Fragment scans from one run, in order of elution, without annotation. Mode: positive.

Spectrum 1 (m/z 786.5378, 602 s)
+++ (over 20%): 786.542
++ (5 to 20%): 184.074 / 664.625 / 665.625
+ (up to 5%): 81.072 / 117.093 / 277.213 / 784.582

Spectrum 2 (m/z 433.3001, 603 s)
+++ (over 20%): 197.013 / 198.991 / 213.008 / 214.988 / 217.001 / 229.003 / 231.018 / 232.997 / 247.013 / 267.092 / 433.299
++ (5 to 20%): 179.003 / 180.983 / 182.997 / 194.997 / 198.013 / 199.992 / 201.004 / 210.992 / 214.008 / 215.988 / 218.002 / 230.002 / 232.017 / 233.998 / 234.997 / 248.013 / 249.011 / 281.106 / 283.087 / 301.095 / 317.090
+ (up to 5%): 268.090 / 284.089 / 297.101

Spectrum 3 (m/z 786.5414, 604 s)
+++ (over 20%): 786.540
++ (5 to 20%): 184.074
+ (up to 5%): 101.071 / 117.092 / 175.132 / 186.126 / 233.176 / 263.245 / 298.279 / 337.109 / 365.134 / 389.260 / 447.301 / 505.346 / 563.366 / 603.527 / 621.418 / 664.626 / 665.626 / 679.469 / 680.470 / 783.562

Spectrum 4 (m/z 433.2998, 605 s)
+++ (over 20%): 197.013 / 198.993 / 213.008 / 214.008 / 214.987 / 217.003 / 229.002 / 230.003 / 231.018 / 232.998 / 247.013 / 248.014 / 267.090 / 433.300
++ (5 to 20%): 164.986 / 179.003 / 180.981 / 182.997 / 194.998 / 196.978 / 198.013 / 199.996 / 200.991 / 210.992 / 215.020 / 215.987 / 218.003 / 232.018 / 233.998 / 234.992 / 249.009 / 268.092 / 281.107 / 283.085 / 301.097
+ (up to 5%): 297.099

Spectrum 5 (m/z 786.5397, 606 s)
+++ (over 20%): 786.540
+ (up to 5%): 117.091 / 175.133 / 184.075 / 186.124 / 233.175 / 273.187 / 280.265 / 313.193 / 331.210 / 389.252 / 447.296 / 505.332 / 563.384 / 621.424 / 664.624 / 665.633 / 679.455 / 737.500

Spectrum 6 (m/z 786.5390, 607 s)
+++ (over 20%): 786.539
+ (up to 5%): 117.092 / 175.135 / 184.074 / 186.122 / 215.145 / 233.179 / 331.212 / 389.250 / 447.292 / 505.334 / 563.378 / 621.419 / 664.628 / 679.455 / 737.499

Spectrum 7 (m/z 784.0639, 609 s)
+++ (over 20%): 115.075 / 117.092 / 157.106 / 175.134 / 184.074 / 186.124 / 206.142 / 215.147 / 233.175 / 273.188 / 302.209 / 331.211 / 371.245 / 387.245 / 389.252 / 390.260 / 447.294 / 448.302 / 503.321 / 505.336 / 506.343 / 563.376 / 564.379 / 619.404 / 621.423 / 622.424 / 679.459 / 680.469 / 737.503 / 738.500
++ (5 to 20%): 332.214 / 365.137

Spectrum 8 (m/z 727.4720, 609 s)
+++ (over 20%): 727.473
++ (5 to 20%): 599.503 / 603.537 / 704.978
+ (up to 5%): 95.089 / 148.999 / 149.134 / 183.047 / 245.230 / 263.236 / 293.212 / 417.243 / 475.287 / 533.332 / 591.383 / 600.507 / 601.519 / 604.540 / 704.473 / 724.502 / 724.608 / 725.446 / 725.511 / 725.595

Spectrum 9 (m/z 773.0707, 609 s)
+++ (over 20%): 99.082 / 115.077 / 117.092 / 157.105 / 157.123 / 175.134 / 186.125 / 233.176 / 313.201 / 331.211 / 389.252 / 445.278 / 447.295 / 448.297 / 505.335 / 561.362 / 563.378 / 621.419 / 622.424 / 679.461 / 737.503 / 738.503
++ (5 to 20%): 87.047 / 215.150 / 255.158 / 371.242 / 387.238 / 390.255 / 429.282 / 487.328 / 503.319 / 506.342 / 564.380 / 619.401 / 677.448 / 680.467

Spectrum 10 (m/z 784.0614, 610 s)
+++ (over 20%): 99.081 / 115.078 / 117.093 / 157.106 / 175.135 / 184.075 / 186.123 / 215.147 / 233.177 / 244.167 / 313.198 / 371.239 / 389.251 / 429.277 / 445.277 / 447.294 / 448.304 / 505.335 / 563.377 / 564.376 / 621.419 / 622.423 / 679.460 / 680.456 / 737.498
++ (5 to 20%): 87.047 / 291.219 / 331.214 / 503.320 / 506.339 / 623.432 / 738.517

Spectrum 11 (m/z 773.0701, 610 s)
+++ (over 20%): 99.082 / 115.076 / 117.092 / 157.105 / 175.134 / 186.125 / 233.176 / 313.198 / 331.211 / 371.240 / 387.238 / 389.253 / 445.279 / 447.294 / 448.299 / 503.318 / 505.336 / 506.341 / 561.362 / 563.378 / 564.381 / 621.419 / 622.421 / 679.462 / 737.503
++ (5 to 20%): 206.142 / 255.157 / 390.257 / 429.283 / 487.322 / 619.405 / 677.448 / 680.465 / 735.484 / 738.504 / 771.520

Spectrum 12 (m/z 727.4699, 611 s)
+++ (over 20%): 727.474
++ (5 to 20%): 148.999 / 599.505 / 600.505 / 603.542 / 704.467
+ (up to 5%): 95.088 / 598.491 / 601.515 / 604.540 / 704.961 / 705.462 / 724.606 / 725.500

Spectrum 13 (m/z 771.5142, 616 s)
+++ (over 20%): 771.517
++ (5 to 20%): 115.076 / 117.092 / 175.135 / 337.104 / 389.251 / 447.292 / 503.311 / 505.338 / 561.358 / 563.369 / 679.456
+ (up to 5%): 99.084 / 195.006 / 244.172 / 748.501 / 769.397

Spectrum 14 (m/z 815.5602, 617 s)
+++ (over 20%): 815.561
+ (up to 5%): 117.092 / 157.104 / 175.132 / 184.076 / 186.125 / 273.187 / 313.202 / 371.238 / 389.252 / 390.252 / 447.291 / 505.331 / 506.343 / 563.373 / 603.403 / 621.419 / 631.566 / 679.462 / 687.610 / 737.508 / 795.551 / 812.615

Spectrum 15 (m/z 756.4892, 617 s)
+++ (over 20%): 756.494
++ (5 to 20%): 733.479
+ (up to 5%): 87.047 / 149.000 / 184.076 / 317.253 / 337.106 / 417.244 / 533.320 / 631.572 / 649.419 / 707.444 / 733.995 / 754.568

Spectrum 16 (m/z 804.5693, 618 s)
+++ (over 20%): 99.082 / 117.093 / 157.105 / 157.124 / 175.134 / 186.125 / 215.148 / 233.176 / 313.200 / 331.209 / 371.239 / 389.253 / 390.256 / 447.293 / 448.296 / 505.334 / 506.340 / 563.375 / 564.378 / 621.420 / 622.424 / 679.461 / 680.463 / 737.503 / 795.547 / 796.542
++ (5 to 20%): 115.077 / 244.164 / 255.160 / 429.281 / 445.276 / 503.316 / 545.364 / 561.362 / 677.442 / 738.506

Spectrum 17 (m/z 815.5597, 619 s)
+++ (over 20%): 815.560
++ (5 to 20%): 337.107
+ (up to 5%): 117.093 / 157.102 / 175.137 / 186.123 / 215.150 / 313.200 / 338.110 / 340.363 / 389.252 / 447.296 / 505.339 / 506.341 / 563.377 / 621.419 / 622.424 / 631.565 / 679.461 / 737.490

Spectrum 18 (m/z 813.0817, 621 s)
+++ (over 20%): 99.082 / 117.091 / 157.106 / 175.134 / 186.125 / 215.146 / 233.176 / 244.165 / 313.203 / 337.104 / 389.252 / 447.296 / 448.294 / 505.336 / 506.339 / 563.382 / 564.375 / 621.423 / 679.468 / 680.456 / 737.498 / 795.547 / 796.542
++ (5 to 20%): 115.076 / 206.140 / 255.156 / 291.221 / 331.212 / 371.244 / 390.254 / 622.421 / 738.509

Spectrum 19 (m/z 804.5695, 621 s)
+++ (over 20%): 99.082 / 115.076 / 117.092 / 157.105 / 157.123 / 175.134 / 186.124 / 215.147 / 233.177 / 313.199 / 331.211 / 371.242 / 389.252 / 445.278 / 447.294 / 448.298 / 503.321 / 505.336 / 506.340 / 561.359 / 563.378 / 564.379 / 621.418 / 622.420 / 679.461 / 680.462 / 737.502 / 738.507 / 795.543
++ (5 to 20%): 255.158 / 291.218 / 387.239 / 390.257 / 429.282 / 619.403 / 796.548

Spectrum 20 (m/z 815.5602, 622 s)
+++ (over 20%): 815.560
+ (up to 5%): 117.091 / 157.105 / 175.132 / 186.123 / 389.253 / 447.295 / 505.336 / 563.377 / 621.419 / 622.428 / 679.461 / 737.510 / 795.549

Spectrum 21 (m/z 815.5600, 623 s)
+++ (over 20%): 815.560
+ (up to 5%): 117.093 / 157.105 / 175.134 / 186.125 / 215.146 / 233.176 / 331.208 / 389.254 / 447.293 / 448.301 / 505.339 / 563.380 / 621.415 / 679.460 / 737.504 / 795.542

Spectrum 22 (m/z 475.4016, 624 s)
+++ (over 20%): 155.021 / 171.015
++ (5 to 20%): 137.011 / 153.004 / 172.017 / 173.013 / 223.119 / 239.115 / 251.048 / 307.114 / 363.174 / 391.300 / 392.305 / 475.406
+ (up to 5%): 156.997 / 473.334

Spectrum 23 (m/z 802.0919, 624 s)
+++ (over 20%): 99.082 / 115.076 / 117.093 / 157.105 / 157.122 / 175.134 / 186.125 / 233.175 / 313.201 / 331.212 / 389.252 / 445.280 / 447.294 / 448.299 / 503.320 / 505.337 / 561.365 / 563.377 / 564.383 / 619.404 / 621.419 / 679.463 / 680.466 / 737.504 / 738.512 / 795.546 / 800.539
++ (5 to 20%): 291.219 / 371.242 / 387.237 / 390.254 / 429.287 / 506.343 / 622.429 / 677.450 / 796.554

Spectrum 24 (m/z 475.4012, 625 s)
+++ (over 20%): 155.020 / 171.015
++ (5 to 20%): 137.009 / 153.007 / 156.019 / 172.015 / 173.016 / 191.141 / 223.120 / 239.115 / 251.046 / 307.111 / 363.176 / 391.305 / 475.406
+ (up to 5%): 121.017 / 140.026 / 189.023 / 253.045 / 309.106 / 473.343

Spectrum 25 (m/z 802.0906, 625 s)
+++ (over 20%): 115.077 / 117.093 / 175.135 / 389.252 / 447.294 / 505.339 / 563.376 / 621.417 / 679.461 / 737.507 / 800.536
++ (5 to 20%): 87.047 / 99.082 / 157.106 / 157.123 / 186.126 / 233.176 / 291.219 / 313.200 / 331.212 / 371.241 / 387.241 / 390.260 / 445.279 / 503.319 / 506.340 / 561.363 / 564.381 / 619.404 / 622.426 / 659.602 / 677.446 / 680.465 / 738.510 / 795.542 / 796.548

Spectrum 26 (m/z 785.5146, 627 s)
+++ (over 20%): 785.513
+ (up to 5%): 87.045 / 184.074 / 200.126 / 203.130 / 417.250 / 475.297 / 533.334 / 534.337 / 591.374 / 592.376 / 599.504 / 649.410 / 657.589 / 664.637 / 707.458 / 763.010 / 782.192

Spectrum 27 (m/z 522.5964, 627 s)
+++ (over 20%): 522.599
++ (5 to 20%): 381.332
+ (up to 5%): 270.313 / 391.217

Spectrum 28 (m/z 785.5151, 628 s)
+++ (over 20%): 785.512
+ (up to 5%): 87.047 / 157.105 / 184.076 / 200.128 / 337.105 / 417.242 / 475.279 / 533.329 / 591.376 / 649.417 / 664.634 / 707.455 / 708.477 / 762.512 / 763.019 / 763.511 / 765.503

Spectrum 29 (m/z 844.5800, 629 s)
+++ (over 20%): 844.581
+ (up to 5%): 117.075 / 117.092 / 157.100 / 157.122 / 175.134 / 184.076 / 186.124 / 206.141 / 233.178 / 244.168 / 291.215 / 313.205 / 389.251 / 447.291 / 505.338 / 563.372 / 621.422 / 679.458 / 680.475 / 737.497 / 795.550

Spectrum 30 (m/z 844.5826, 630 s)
+++ (over 20%): 844.583
+ (up to 5%): 117.092 / 157.104 / 175.134 / 184.075 / 186.126 / 215.144 / 233.177 / 244.165 / 291.223 / 331.217 / 389.256 / 447.292 / 505.337 / 506.340 / 563.373 / 621.421 / 679.461 / 680.469 / 737.506 / 738.511 / 795.549 / 843.067

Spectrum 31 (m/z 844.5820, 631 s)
+++ (over 20%): 844.581
+ (up to 5%): 117.092 / 157.103 / 157.124 / 175.134 / 184.077 / 186.125 / 233.175 / 244.168 / 389.252 / 447.292 / 505.340 / 563.379 / 621.421 / 679.463 / 680.472 / 737.505 / 795.552

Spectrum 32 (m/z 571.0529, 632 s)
+++ (over 20%): 571.053
+ (up to 5%): 117.095 / 173.070 / 174.074 / 209.038 / 232.115 / 247.049 / 249.064 / 251.060 / 255.161 / 363.153 / 389.256 / 447.289 / 569.047 / 569.455

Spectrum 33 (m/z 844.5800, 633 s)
+++ (over 20%): 844.581
+ (up to 5%): 117.093 / 157.124 / 175.134 / 186.126 / 215.145 / 389.254 / 447.292 / 505.336 / 563.375 / 621.417 / 679.462 / 680.461 / 737.505 / 795.541

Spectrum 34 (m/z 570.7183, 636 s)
+++ (over 20%): 570.718
+ (up to 5%): 174.073 / 203.095 / 209.032 / 247.055 / 249.065 / 261.130 / 331.207 / 389.255 / 447.294 / 563.367

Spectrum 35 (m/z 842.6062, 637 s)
+++ (over 20%): 115.075 / 117.093 / 157.104 / 157.126 / 175.134 / 184.075 / 186.124 / 215.146 / 233.174 / 244.167 / 291.214 / 313.200 / 331.208 / 389.251 / 390.259 / 447.294 / 505.337 / 506.335 / 561.369 / 563.377 / 564.385 / 619.405 / 621.418 / 622.425 / 679.462 / 680.469 / 737.513 / 738.498 / 795.552 / 842.603
++ (5 to 20%): 448.302 / 503.313

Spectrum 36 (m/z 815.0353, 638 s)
+++ (over 20%): 815.036
+ (up to 5%): 87.047 / 99.083 / 115.080 / 175.134 / 200.126 / 337.106 / 341.197 / 359.208 / 399.232 / 417.246 / 475.290 / 531.312 / 533.333 / 534.336 / 591.367 / 592.368 / 649.413 / 686.605 / 707.464 / 708.462 / 765.506 / 791.534 / 792.027 / 792.535 / 793.044 / 812.555 / 812.619

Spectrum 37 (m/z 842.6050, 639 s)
+++ (over 20%): 117.090 / 157.119 / 175.134 / 184.077 / 186.123 / 233.177 / 313.201 / 389.251 / 447.290 / 505.339 / 506.335 / 563.382 / 564.373 / 621.422 / 679.456 / 737.503 / 796.545

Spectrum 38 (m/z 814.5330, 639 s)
+++ (over 20%): 814.534
+ (up to 5%): 87.044 / 157.124 / 258.166 / 417.248 / 475.284 / 533.325 / 591.366 / 649.411 / 686.606 / 707.455 / 791.533 / 793.040 / 812.610

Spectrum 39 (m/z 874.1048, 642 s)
+++ (over 20%): 874.105
++ (5 to 20%): 872.597
+ (up to 5%): 87.046 / 99.081 / 117.093 / 175.135 / 186.122 / 205.246 / 215.145 / 389.249 / 447.304 / 505.333 / 563.383 / 621.413 / 679.463 / 737.496 / 795.542 / 853.574 / 854.587 / 871.581 / 871.627 / 872.456

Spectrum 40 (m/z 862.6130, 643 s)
+++ (over 20%): 99.084 / 115.077 / 117.092 / 157.105 / 157.122 / 175.134 / 186.124 / 215.147 / 233.175 / 313.201 / 331.212 / 389.252 / 445.278 / 447.295 / 448.299 / 503.320 / 505.334 / 506.340 / 563.378 / 564.384 / 621.417 / 622.424 / 677.442 / 679.464 / 737.503 / 738.507 / 795.545 / 796.549 / 853.593 / 859.082
++ (5 to 20%): 273.187 / 390.256 / 429.283 / 561.370 / 619.401 / 680.463

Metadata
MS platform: maXis
Run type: blank
Method: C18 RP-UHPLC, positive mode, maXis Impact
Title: GFOP - Food - Plate12 fruit vegetable
Tags: Global FoodOmics, food, fruit, vegetable, GFOP, metabolome
